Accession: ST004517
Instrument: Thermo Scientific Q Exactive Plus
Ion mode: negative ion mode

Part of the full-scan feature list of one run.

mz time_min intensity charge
414.2327 11.46 3.1e5 -
535.2556 11.46 2.5e5 1
323.1857 11.46 2.3e5 1
427.2342 11.46 1.6e5 1
304.1591 11.46 1.2e5 -
509.2585 11.46 1.1e5 1
364.1982 11.46 1.0e5 -
251.1268 11.47 7.8e5 1
339.1816 11.47 5.9e5 1
314.1613 11.47 2.1e5 -
329.1974 11.47 1.6e5 1
451.2343 11.47 1.6e5 1
329.0698 11.47 1.6e5 -
292.1407 11.47 1.5e5 -
401.2550 11.47 1.4e5 1
515.3048 11.47 1.3e5 1
211.1343 11.47 1.3e5 -
401.2185 11.47 9.6e4 -
547.3127 11.48 1.3e5 1
467.2656 11.49 2.2e5 1
358.1665 11.50 2.9e5 1
395.1538 11.50 2.2e5 -
483.2063 11.51 4.6e5 1
513.2899 11.51 4.3e5 1
527.3233 11.51 3.3e5 -
425.2550 11.51 2.6e5 -
460.1890 11.51 1.6e5 -
407.2079 11.51 1.3e5 -
552.1366 11.51 1.2e5 -
569.3340 11.51 1.2e5 -
489.1407 11.53 4.7e5 1
440.2761 11.53 4.7e5 -
414.2327 11.53 4.3e5 -
392.1508 11.53 3.6e5 1
429.2500 11.53 3.4e5 1
453.2503 11.53 3.3e5 1
407.2807 11.53 2.8e5 1
462.2979 11.53 1.6e5 -
415.0675 11.53 1.3e5 -
441.2508 11.53 1.3e5 -
325.2024 11.53 6.7e5 1
497.3126 11.53 5.7e5 1
544.2556 11.53 5.4e5 1
519.3807 11.53 2.7e5 -
495.2162 11.53 1.8e5 -
427.2706 11.53 1.7e5 -
351.1817 11.53 1.6e5 1
359.2705 11.53 1.6e5 -
377.2816 11.53 1.2e5 -
261.1135 11.53 1.1e5 -
453.2863 11.55 8.0e5 1
497.3489 11.55 6.4e5 -
527.2266 11.55 6.1e5 1
919.5385 11.55 4.2e5 -
464.3017 11.55 2.8e5 -
514.2598 11.55 1.3e5 1
559.1638 11.55 1.3e5 -
633.3129 11.55 1.1e5 -
427.3180 11.56 2.3e5 -
357.1744 11.56 1.4e5 -
379.1766 11.56 1.1e5 -
459.0939 11.59 5.1e5 1
399.2213 11.59 4.0e5 -
533.1669 11.59 3.8e5 1
503.1201 11.60 3.9e5 1
511.2741 11.60 3.3e5 1
415.2708 11.60 2.6e5 1
357.2287 11.60 2.3e5 1
366.1749 11.60 1.9e5 -
355.2129 11.60 1.8e5 1
101.9809 11.60 1.0e5 -
469.2272 11.61 1.0e6 1
146.9661 11.61 5.6e5 -
341.1973 11.61 5.6e5 1
465.3226 11.61 2.6e5 1
610.3601 11.61 2.4e5 -
160.8421 11.61 1.8e5 -
549.3281 11.61 1.6e5 1
162.8392 11.61 1.6e5 -
549.1257 11.61 1.2e5 -
551.3053 11.61 1.1e5 -
593.1519 11.61 1.0e5 -
497.3491 11.62 6.0e5 -
577.1934 11.64 3.7e5 1
403.2705 11.64 3.1e5 1
318.1173 11.64 2.4e5 -
431.2656 11.64 1.9e5 1
427.2163 11.65 5.0e5 1
405.2648 11.65 3.7e5 1
332.2527 11.65 3.7e5 1
515.3045 11.65 3.3e5 1
487.2013 11.65 3.1e5 -
569.3153 11.65 2.9e5 1
346.1662 11.65 1.9e5 -
394.2446 11.65 1.1e5 -
497.2761 11.65 9.7e4 -
391.1792 11.65 9.5e4 -
547.1458 11.66 3.5e5 1
501.2136 11.66 2.7e5 -
353.1973 11.66 2.3e5 1
399.2391 11.66 1.9e5 -
387.2392 11.66 1.4e5 1
545.2794 11.66 1.4e5 -
421.2235 11.66 1.1e5 -
473.2757 11.66 1.1e5 -
469.2587 11.66 9.4e4 -
621.2185 11.67 2.7e5 -
624.3390 11.67 2.7e5 1
359.1901 11.67 2.7e5 -
307.1192 11.67 1.2e5 -
637.1774 11.67 1.2e5 -
578.2243 11.67 1.2e5 -
571.2954 11.67 9.8e4 -
493.2245 11.68 4.0e5 1
975.5129 11.68 3.0e5 1
953.5068 11.68 1.1e5 -
559.1635 11.69 7.6e5 1
495.2155 11.69 6.2e5 1
102.1677 11.69 5.9e5 -
573.2319 11.69 4.8e5 -
414.2323 11.69 4.8e5 1
102.2792 11.69 3.5e5 -
941.5046 11.69 2.8e5 1
577.1739 11.69 2.7e5 1
917.5227 11.69 2.7e5 1
114.8110 11.69 2.2e5 -
97.4391 11.69 2.2e5 -
600.1677 11.69 1.9e5 -
102.1658 11.69 1.8e5 -
605.1689 11.69 1.8e5 -
791.5179 11.69 1.8e5 -
927.6379 11.69 1.8e5 1
609.3291 11.69 1.2e5 -
607.1699 11.69 1.2e5 -
901.5821 11.69 1.1e5 -
102.2773 11.69 1.0e5 -
371.2442 11.70 5.5e5 1
465.3214 11.70 2.9e5 -
385.2235 11.70 2.7e5 1
665.2450 11.70 2.6e5 1
518.2219 11.70 2.5e5 -
566.2375 11.70 1.5e5 -
499.2918 11.70 1.4e5 1
501.3072 11.70 1.3e5 -
551.3051 11.70 1.1e5 -
604.1618 11.70 9.9e4 -
411.2392 11.71 8.9e5 1
485.2214 11.71 4.5e5 1
591.1716 11.71 3.9e5 1
366.1749 11.71 3.0e5 1
863.4584 11.71 1.7e5 1
681.2044 11.71 1.5e5 -
477.2491 11.71 1.4e5 -
87.0087 11.71 9.9e4 -
316.1589 11.72 9.5e5 1
299.1866 11.72 9.0e5 1
409.2236 11.72 3.3e5 1
709.2712 11.72 2.5e5 -
257.1762 11.72 1.7e5 -
337.2025 11.72 1.4e5 -
465.2498 11.72 1.4e5 -
348.1818 11.72 9.6e4 -
302.1764 11.74 9.9e5 1
755.2989 11.74 8.8e5 1
497.3488 11.74 7.6e5 1
399.2214 11.74 1.0e6 1
635.1982 11.74 2.9e5 1
753.3198 11.74 1.7e5 -
487.2376 11.74 1.6e5 -
725.2301 11.74 1.2e5 1
463.3068 11.75 8.9e5 1
799.3265 11.75 8.4e5 1
513.2895 11.75 3.3e5 1
525.2533 11.75 1.5e5 -
495.3335 11.77 7.8e5 -
311.1867 11.77 3.7e5 1
679.2246 11.77 2.6e5 1
214.8803 11.77 2.0e5 -
339.2179 11.77 1.6e5 -
321.1347 11.77 1.5e5 -
221.0822 11.77 9.7e4 -
769.2780 11.77 9.4e4 -
843.3784 11.78 6.3e5 1
565.2841 11.78 5.3e5 1
289.0708 11.78 4.2e5 -
298.1451 11.78 1.4e5 -
515.2691 11.78 1.2e5 -
841.3992 11.78 1.1e5 -
833.4225 11.78 9.7e4 -
887.4072 11.79 5.6e5 1
397.1694 11.79 3.1e5 -
407.2807 11.79 2.6e5 -
723.2510 11.79 2.4e5 1
311.2231 11.79 1.5e5 -
931.4358 11.80 4.3e5 1
343.2129 11.80 2.7e5 1
540.2754 11.81 8.0e5 1
975.4462 11.81 4.3e5 1
403.2704 11.81 2.3e5 -
767.2995 11.81 1.8e5 1
573.2245 11.81 1.0e5 -
525.2714 11.81 9.6e4 -
1019.4742 11.83 3.0e5 1
425.3030 11.83 1.8e5 -
575.2405 11.83 1.3e5 1
811.3271 11.83 1.2e5 1
102.9488 11.83 1.1e5 -
146.9387 11.84 5.0e5 -
285.2074 11.84 3.9e5 -
241.1448 11.84 2.2e5 -
1107.5089 11.84 2.1e5 1
1063.5018 11.84 2.1e5 1
393.1951 11.84 1.7e5 -
855.3794 11.84 1.1e5 -
483.3331 11.85 5.7e5 1
315.0641 11.85 4.6e5 -
469.2270 11.85 4.6e5 1
665.2816 11.85 1.7e5 -
1151.5357 11.85 1.6e5 1
567.2995 11.85 1.3e5 -
307.1190 11.85 1.0e5 -
263.1292 11.86 2.9e5 -
763.4402 11.86 1.1e5 -
815.4312 11.86 9.9e4 -
418.2138 11.88 9.5e5 1
455.2656 11.88 5.8e5 -
535.2739 11.88 4.9e5 1
365.1973 11.88 4.9e5 1
408.2968 11.89 8.1e5 -
349.2023 11.89 2.4e5 1
475.2915 11.89 1.3e5 1
425.1643 11.89 9.7e4 -
452.3231 11.90 7.2e5 -
513.2895 11.90 4.1e5 1
509.2218 11.90 2.4e5 1
559.3310 11.90 2.2e5 1
405.2649 11.90 2.0e5 -
473.1090 11.90 1.1e5 -
603.2354 11.90 1.1e5 -
331.2493 11.92 4.9e5 -
399.1849 11.92 3.9e5 1
290.1977 11.92 1.3e5 -
863.4590 11.92 1.1e5 -
611.3452 11.93 2.1e5 1
229.1447 11.93 1.5e5 -
392.2295 11.93 1.4e5 -
511.2376 11.94 2.7e5 -
291.1607 11.94 2.5e5 -
501.3233 11.94 1.4e5 -
363.1819 11.94 1.0e5 -
187.8612 11.96 5.1e5 -
311.1868 11.96 4.0e5 -
189.8583 11.96 3.3e5 -
160.8421 11.96 3.0e5 -
362.1613 11.96 2.9e5 -
162.8392 11.96 2.8e5 -
384.1821 11.96 1.9e5 -
505.2466 11.96 1.5e5 -
488.2172 11.96 1.4e5 -
141.8682 11.96 1.1e5 -
387.2868 11.97 6.6e5 -
315.1818 11.97 5.0e5 -
457.2813 11.97 4.4e5 1
407.2807 11.97 4.2e5 1
193.0872 11.97 2.9e5 -
227.1292 11.97 2.7e5 -
521.3129 11.97 1.7e5 -
377.1975 11.97 1.7e5 1
383.2442 11.97 1.7e5 -
272.1296 11.97 1.3e5 -
487.3285 11.97 1.2e5 -
605.2512 11.97 1.1e5 -
483.3334 11.98 5.6e5 1
351.2181 11.98 3.1e5 1
101.9809 11.98 1.6e5 -
563.2686 11.98 1.3e5 -
313.2390 11.98 1.0e5 -
321.2075 12.00 6.3e5 1
304.1923 12.00 1.8e5 -
531.3183 12.00 1.7e5 1
539.3245 12.00 1.1e5 1
461.2913 12.01 8.0e5 1
451.2706 12.01 5.9e5 1
405.2650 12.01 5.7e5 1
435.2391 12.01 2.8e5 1
489.2505 12.01 1.5e5 -
535.2742 12.01 1.4e5 -
241.1449 12.01 1.3e5 -
511.2742 12.02 6.9e5 -
447.1347 12.02 2.9e5 1
369.2286 12.04 4.0e5 1
378.2865 12.04 4.0e5 -
393.2651 12.04 2.7e5 -
479.2654 12.04 2.1e5 1
772.4524 12.04 1.3e5 1
334.2603 12.04 9.3e5 1
298.1451 12.04 7.7e5 1
146.9661 12.04 7.6e5 -
368.1905 12.04 3.0e5 1
239.0600 12.04 2.5e5 -
525.3075 12.04 2.0e5 -
477.2863 12.04 1.7e5 1
300.2548 12.04 1.7e5 -
493.2801 12.04 1.3e5 1
525.2534 12.04 1.3e5 -
351.2504 12.04 1.0e5 -
327.2181 12.07 5.2e5 1
449.3273 12.07 2.3e5 1
286.2391 12.07 8.6e5 1
499.3103 12.07 4.5e5 -
465.3225 12.07 3.8e5 1
522.3439 12.09 6.7e5 1
407.2806 12.09 6.5e5 1
421.2599 12.09 4.1e5 -
331.2494 12.09 2.5e5 -
529.3390 12.09 1.5e5 1
542.2908 12.10 6.6e5 1
465.2861 12.10 6.0e5 -
481.2811 12.10 4.9e5 1
500.3241 12.10 4.5e5 1
551.3227 12.10 2.7e5 1
484.3003 12.10 2.4e5 -
505.2808 12.10 1.6e5 -
547.3292 12.10 1.5e5 -
473.3043 12.10 1.4e5 -
417.2862 12.10 1.1e5 -
84.0077 12.10 1.0e5 -
433.2236 12.10 9.7e4 -
397.1692 12.11 8.8e5 1
504.2242 12.11 6.7e5 1
526.2449 12.11 6.1e5 -
509.2582 12.11 5.9e5 1
443.3022 12.11 4.1e5 1
477.2052 12.11 3.3e5 -
651.4117 12.11 2.6e5 -
259.1916 12.11 2.4e5 -
423.2394 12.11 2.0e5 1
581.2410 12.11 1.9e5 -
543.3505 12.11 1.2e5 -
341.2336 12.11 9.8e4 -
413.2913 12.11 9.7e4 -
367.2130 12.12 4.4e5 1
565.2840 12.12 4.2e5 1
300.2005 12.12 3.5e5 1
397.2055 12.12 1.9e5 -
435.2061 12.12 1.9e5 -
383.0714 12.12 1.9e5 -
531.3177 12.12 1.9e5 -
483.2545 12.13 6.2e5 1
291.1604 12.13 5.8e5 -
311.1867 12.13 5.5e5 1
337.1660 12.13 2.9e5 -
315.1815 12.13 1.4e5 -
463.3067 12.15 6.8e5 1
397.2598 12.15 6.4e5 1
413.2549 12.15 4.2e5 -
774.4675 12.15 3.2e5 1
223.1341 12.15 2.2e5 -
187.8611 12.15 2.2e5 -
253.1448 12.15 1.5e5 -
571.2944 12.15 1.5e5 -
438.2586 12.15 1.4e5 -
498.2979 12.15 1.0e5 -
686.3968 12.15 9.5e4 -
545.3142 12.16 2.5e5 1
391.1799 12.16 2.4e5 -
459.2975 12.16 1.6e5 1
355.2493 12.16 1.4e5 -
495.2790 12.16 1.2e5 -
316.1920 12.16 1.1e5 -
451.2161 12.16 9.5e4 -
553.3389 12.17 5.2e5 1
635.3088 12.17 4.0e5 -
391.2129 12.17 3.2e5 1
368.1901 12.17 1.5e5 -
497.2946 12.18 3.6e5 -
422.3127 12.18 2.7e5 -
295.1165 12.18 2.0e5 -
312.1068 12.18 1.4e5 -
695.2196 12.18 9.7e4 -
183.1392 12.18 9.7e4 -
520.3278 12.19 6.0e5 1
557.3702 12.19 1.4e5 -
651.1934 12.19 1.0e5 -
563.1408 12.19 9.8e4 -
437.2910 12.20 6.6e5 1
797.4199 12.20 2.3e5 1
466.2894 12.20 1.7e5 -
607.1672 12.20 1.4e5 -
328.1624 12.20 1.1e5 -
414.2589 12.20 9.8e4 -
311.1866 12.21 7.1e5 1
391.2855 12.21 1.0e5 -
415.2492 12.21 1.0e5 -
483.2969 12.22 8.4e5 -
353.0831 12.22 8.2e5 1
313.0720 12.22 5.1e5 -
437.2549 12.22 5.1e5 -
442.0719 12.22 3.9e5 -
187.1341 12.22 3.7e5 -
